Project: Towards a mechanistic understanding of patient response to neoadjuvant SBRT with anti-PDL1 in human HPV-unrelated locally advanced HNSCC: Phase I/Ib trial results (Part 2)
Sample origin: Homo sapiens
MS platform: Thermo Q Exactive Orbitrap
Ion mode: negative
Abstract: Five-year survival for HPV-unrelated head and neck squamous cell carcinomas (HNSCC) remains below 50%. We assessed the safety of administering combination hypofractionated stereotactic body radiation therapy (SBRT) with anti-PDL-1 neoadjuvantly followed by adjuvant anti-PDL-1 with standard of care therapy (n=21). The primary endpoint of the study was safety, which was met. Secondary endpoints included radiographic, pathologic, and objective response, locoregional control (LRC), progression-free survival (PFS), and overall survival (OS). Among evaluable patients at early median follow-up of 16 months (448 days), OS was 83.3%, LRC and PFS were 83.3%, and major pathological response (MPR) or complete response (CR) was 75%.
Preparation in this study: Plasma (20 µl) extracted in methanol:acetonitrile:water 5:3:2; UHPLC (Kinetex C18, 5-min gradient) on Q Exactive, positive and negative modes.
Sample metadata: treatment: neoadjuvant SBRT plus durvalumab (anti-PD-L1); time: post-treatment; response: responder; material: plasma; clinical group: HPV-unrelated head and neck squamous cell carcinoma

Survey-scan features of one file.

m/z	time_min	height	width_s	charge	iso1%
380.257	1.87	9.0e3	6	-	-
344.998	1.87	8.5e3	6	-	-
260.134	1.88	1.8e4	2	-	-
226.144	1.88	1.1e4	2	-	-
163.075	1.89	6.4e4	3	-	-
169.122	1.89	2.4e4	3	-	-
521.275	1.89	2.1e4	2	-	-
223.028	1.89	2.0e4	2	-	-
449.254	1.90	1.8e5	2	1	27
254.176	1.90	6.7e4	2	-	-
507.223	1.90	5.9e4	2	-	-
278.153	1.90	5.1e4	2	-	-
227.165	1.90	3.6e4	2	-	-
197.807	1.90	3.5e4	5	-	-
195.810	1.90	3.0e4	5	-	-
225.149	1.90	1.9e4	4	-	-
199.804	1.90	1.6e4	4	-	-
309.280	1.90	1.3e4	6	-	-
313.114	1.90	1.2e4	4	-	-
766.539	1.90	9.0e3	12	-	-
560.330	1.90	7.2e3	2	-	-
552.331	1.90	7.1e3	3	-	-
403.252	1.90	6.8e3	5	-	-
240.160	1.90	1.8e5	3	1	12
566.346	1.90	1.8e5	2	1	29
138.018	1.90	1.5e5	3	-	-
582.378	1.90	1.4e5	9	1	33
407.207	1.90	1.3e5	1	-	-
580.362	1.90	1.0e5	2	1	34
283.104	1.90	7.9e4	8	-	-
747.566	1.90	7.7e4	13	1	44
161.099	1.90	7.4e4	8	-	-
365.164	1.90	7.0e4	13	1	21
283.264	1.90	5.7e4	11	1	18
761.582	1.90	5.3e4	13	1	46
453.271	1.90	5.3e4	32	-	-
830.592	1.90	5.1e4	15	1	51
325.166	1.90	4.9e4	2	-	-
135.944	1.90	4.3e4	8	-	-
222.120	1.90	4.3e4	9	-	-
817.579	1.90	3.6e4	17	-	-
295.086	1.90	2.7e4	7	-	-
558.333	1.90	2.2e4	9	-	-
208.105	1.90	2.1e4	8	-	-
854.591	1.90	1.9e4	15	1	55
800.545	1.90	1.5e4	12	1	44
841.579	1.90	1.4e4	7	-	-
775.679	1.90	1.3e4	2	-	-
857.674	1.90	1.3e4	7	1	48
371.138	1.90	1.2e4	11	-	-
419.151	1.90	1.1e4	11	-	-
855.659	1.90	1.1e4	5	-	-
389.274	1.90	1.1e4	14	-	-
852.576	1.90	1.0e4	5	-	-
311.186	1.90	9.5e3	4	-	-
84.020	1.90	8.4e3	2	-	-
263.129	1.91	1.6e5	2	-	-
351.203	1.91	1.6e5	11	-	-
802.561	1.91	1.2e5	15	1	48
201.149	1.91	9.5e4	2	-	-
804.575	1.91	5.2e4	15	1	44
201.112	1.91	5.2e4	2	-	-
315.181	1.91	3.8e4	2	-	-
818.590	1.91	3.2e4	20	1	45
828.576	1.91	2.9e4	16	-	-
392.976	1.91	2.4e4	2	-	-
357.123	1.91	2.0e4	11	-	-
745.550	1.91	1.5e4	6	-	-
775.597	1.91	1.0e4	7	-	-
737.538	1.91	9.1e3	5	-	-
759.565	1.91	9.1e3	5	-	-
267.109	1.91	7.9e3	3	-	-
327.218	1.91	7.7e3	9	-	-
235.082	1.92	4.9e4	2	-	-
826.561	1.92	3.2e4	15	1	61
844.607	1.92	2.7e4	15	-	-
299.186	1.92	2.1e4	9	-	-
411.169	1.92	1.9e4	16	-	-
168.029	1.92	1.4e4	3	-	-
792.532	1.92	1.2e4	6	-	-
281.248	1.92	1.2e4	10	-	-
309.153	1.92	1.1e4	2	-	-
125.096	1.92	9.8e3	4	-	-
773.581	1.92	8.6e3	10	-	-
259.191	1.92	8.0e3	5	-	-
619.289	1.93	1.3e5	2	-	-
150.001	1.93	8.7e4	2	-	-
219.105	1.93	7.3e4	2	-	-
595.289	1.93	7.2e4	2	-	-
556.323	1.93	2.9e4	4	-	-
429.180	1.93	2.2e4	12	-	-
241.181	1.93	1.4e4	5	-	-
79.955	1.93	1.4e4	3	-	-
733.550	1.93	1.1e4	12	-	-
749.573	1.93	1.0e4	13	-	-
239.067	1.94	3.9e4	2	-	-
333.207	1.94	1.7e4	3	-	-
411.240	1.94	6.9e3	5	-	-
256.192	1.95	4.2e4	2	-	-
840.576	1.95	2.4e4	15	-	-
